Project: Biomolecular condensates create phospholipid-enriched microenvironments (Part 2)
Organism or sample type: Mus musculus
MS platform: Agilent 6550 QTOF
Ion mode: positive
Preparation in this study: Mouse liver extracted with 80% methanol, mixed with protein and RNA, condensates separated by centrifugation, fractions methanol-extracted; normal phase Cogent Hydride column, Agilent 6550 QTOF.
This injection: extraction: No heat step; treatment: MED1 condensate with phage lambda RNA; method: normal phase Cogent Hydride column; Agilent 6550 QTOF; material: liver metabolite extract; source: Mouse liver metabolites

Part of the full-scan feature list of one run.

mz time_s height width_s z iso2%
225.2 72 2.8e4 7 - -
400.3 72 2.8e4 40 1 -
259.2 72 2.8e4 13 - -
253.2 72 2.8e4 42 1 -
211.2 72 2.7e4 40 - -
111.0 72 2.6e4 41 - -
227.1 72 2.5e4 41 - -
398.4 72 2.5e4 42 - -
332.1 72 2.5e4 16 - -
399.3 72 2.3e4 22 - -
213.1 72 2.3e4 40 - -
281.2 72 2.2e4 13 - -
367.4 72 2.2e4 24 1 -
412.4 72 1.8e4 31 - -
311.2 72 1.8e4 40 - -
183.1 72 1.8e4 40 - -
426.4 72 1.8e4 25 - -
309.3 72 1.8e4 37 - -
381.4 72 1.8e4 41 - -
427.4 72 1.8e4 12 - -
372.2 72 1.6e4 41 - -
370.3 72 1.5e4 42 - -
362.3 72 1.5e4 10 - -
320.2 72 1.5e4 39 - -
123.1 72 1.5e4 40 - -
323.3 72 1.4e4 10 - -
209.1 72 1.4e4 41 - -
351.3 72 1.3e4 41 - -
142.1 72 1.2e4 39 - -
384.3 72 1.2e4 43 - -
365.3 72 1.2e4 19 - -
292.2 72 1.2e4 22 - -
135.1 72 1.2e4 4 - -
472.4 72 1.1e4 35 - -
179.1 72 1.1e4 34 - -
177.1 72 1.0e4 35 - -
319.2 72 8.9e3 11 - -
321.3 72 8.6e3 9 - -
225.1 73 3.3e4 23 - -
155.1 73 2.0e4 32 - -
165.1 73 1.7e4 41 - -
441.4 73 1.6e4 7 - -
253.1 73 1.4e4 42 - -
100.1 73 1.4e4 41 - -
383.0 73 1.4e4 12 - -
323.3 73 1.3e4 4 - -
163.1 73 1.2e4 37 - -
517.3 73 1.2e4 6 - -
359.3 73 1.1e4 6 - -
153.1 73 1.0e4 13 - -
500.3 74 2.4e4 7 - -
735.5 75 2.0e4 10 - -
792.6 76 2.9e4 10 1 -
986.8 76 2.2e4 6 1 -
902.8 76 2.1e4 9 - -
553.4 76 2.0e4 9 - -
901.3 76 2.0e4 8 - -
844.7 76 1.3e4 6 - -
929.4 76 1.1e4 9 - -
801.6 77 3.1e4 9 1 -
483.4 77 2.3e4 10 - -
497.4 77 2.0e4 9 - -
816.6 77 1.4e4 7 - -
1345.9 78 2.2e4 5 - -
738.5 78 1.5e4 7 - -
616.5 78 1.2e4 8 - -
1344.6 79 3.3e4 6 - -
607.4 79 2.9e4 7 1 -
679.4 79 2.0e4 8 - -
572.5 79 1.5e4 8 - -
705.5 80 3.6e4 9 - -
637.3 80 2.9e4 8 1 -
571.5 80 1.2e4 8 - -
1177.5 81 3.7e4 11 1 25
560.5 81 2.4e4 6 - -
171.1 81 2.1e4 4 - -
943.4 81 2.1e4 7 1 -
569.3 81 1.6e4 5 - -
381.3 81 1.3e4 4 - -
518.4 81 1.0e4 4 - -
484.4 81 8.8e3 4 - -
708.5 82 3.1e4 9 1 -
282.2 82 2.7e4 4 - -
630.5 82 2.0e4 9 - -
353.3 82 1.9e4 5 - -
631.5 82 1.6e4 9 - -
574.4 82 1.5e4 9 - -
575.4 82 1.2e4 9 - -
570.5 82 1.1e4 4 - -
357.3 82 1.1e4 4 - -
351.2 82 1.1e4 4 - -
567.4 82 1.1e4 4 - -
294.2 83 3.4e4 4 - -
439.3 83 3.4e4 4 - -
279.2 83 2.7e4 5 - -
1126.9 83 2.2e4 11 1 -
281.2 83 2.1e4 11 - -
327.3 83 2.0e4 4 - -
923.3 83 1.8e4 8 - -
388.3 83 1.6e4 8 - -
343.2 83 1.1e4 4 - -
1152.4 83 1.1e4 4 - -
311.3 84 3.6e4 5 - -
530.3 84 2.9e4 3 - -
133.1 85 2.3e4 10 - -
398.2 86 3.2e4 6 - -
706.5 87 3.1e4 11 1 -
274.2 88 3.1e4 13 - -
170.1 88 2.5e4 7 - -
295.2 88 2.3e4 20 - -
1048.8 88 2.1e4 6 1 -
408.3 88 1.7e4 14 - -
215.1 88 1.7e4 21 - -
123.1 88 1.6e4 20 - -
369.3 89 3.5e4 4 - -
431.4 89 3.5e4 7 - -
410.3 89 3.2e4 5 - -
121.1 89 1.5e4 16 - -
149.1 89 1.5e4 14 - -
109.1 90 2.9e4 10 - -
282.3 90 2.5e4 8 - -
281.2 90 2.0e4 11 - -
216.2 90 1.9e4 14 - -
595.5 90 1.7e4 13 - -
223.2 90 1.6e4 5 - -
105.1 91 3.3e4 6 - -
267.1 91 3.1e4 13 - -
266.2 91 2.2e4 9 - -
121.1 91 2.0e4 5 - -
511.4 91 1.7e4 15 - -
428.4 91 1.7e4 4 - -
342.3 91 1.5e4 11 - -
372.3 91 1.5e4 9 - -
188.1 91 1.3e4 4 - -
316.2 91 1.2e4 13 - -
91.1 91 1.1e4 8 - -
333.3 92 2.6e4 6 - -
258.2 92 2.2e4 6 - -
172.1 92 2.1e4 6 - -
660.5 92 1.2e4 14 - -
283.2 93 3.5e4 13 - -
324.3 93 2.7e4 8 - -
411.4 93 1.9e4 11 - -
392.3 93 1.9e4 9 - -
398.4 93 1.7e4 12 - -
309.3 93 1.6e4 10 - -
135.1 93 1.2e4 12 - -
325.3 94 3.3e4 12 - -
422.4 94 2.7e4 6 - -
238.2 94 2.4e4 5 - -
225.1 94 2.2e4 14 - -
315.2 94 2.1e4 6 - -
384.3 94 2.1e4 13 - -
306.3 94 2.0e4 9 - -
345.1 94 2.0e4 17 - -
400.3 94 1.9e4 13 - -
414.3 94 1.8e4 11 - -
371.3 94 1.7e4 15 - -
329.2 94 1.6e4 5 - -
274.2 94 1.5e4 12 - -
111.0 94 1.4e4 12 - -
191.2 94 1.3e4 6 - -
721.6 94 1.3e4 5 - -
259.2 94 1.2e4 13 - -
427.3 94 1.2e4 6 - -
417.3 94 1.1e4 5 - -
288.2 94 1.1e4 4 - -
730.6 94 1.0e4 14 - -
185.2 94 9.2e3 12 - -
420.3 95 3.6e4 4 - -
313.2 95 3.6e4 16 - -
327.3 95 3.5e4 8 - -
195.1 95 3.2e4 9 - -
402.3 95 3.1e4 11 1 -
239.2 95 2.9e4 9 - -
213.2 95 2.8e4 21 - -
314.3 95 2.8e4 7 - -
428.4 95 2.8e4 9 - -
408.4 95 2.8e4 6 - -
342.3 95 2.7e4 9 - -
382.3 95 2.5e4 15 - -
328.3 95 2.5e4 8 - -
243.1 95 2.4e4 12 - -
278.2 95 2.4e4 8 - -
223.2 95 2.3e4 11 - -
257.2 95 2.3e4 15 - -
267.2 95 2.3e4 20 - -
295.2 95 2.2e4 12 - -
246.2 95 2.0e4 13 - -
270.2 95 2.0e4 9 - -
251.2 95 2.0e4 4 - -
346.3 95 2.0e4 11 - -
237.2 95 2.0e4 10 - -
351.2 95 2.0e4 15 - -
383.3 95 1.9e4 11 - -
294.2 95 1.9e4 4 - -
167.1 95 1.9e4 12 - -
197.1 95 1.9e4 15 - -
316.2 95 1.9e4 10 - -
253.2 95 1.9e4 13 - -
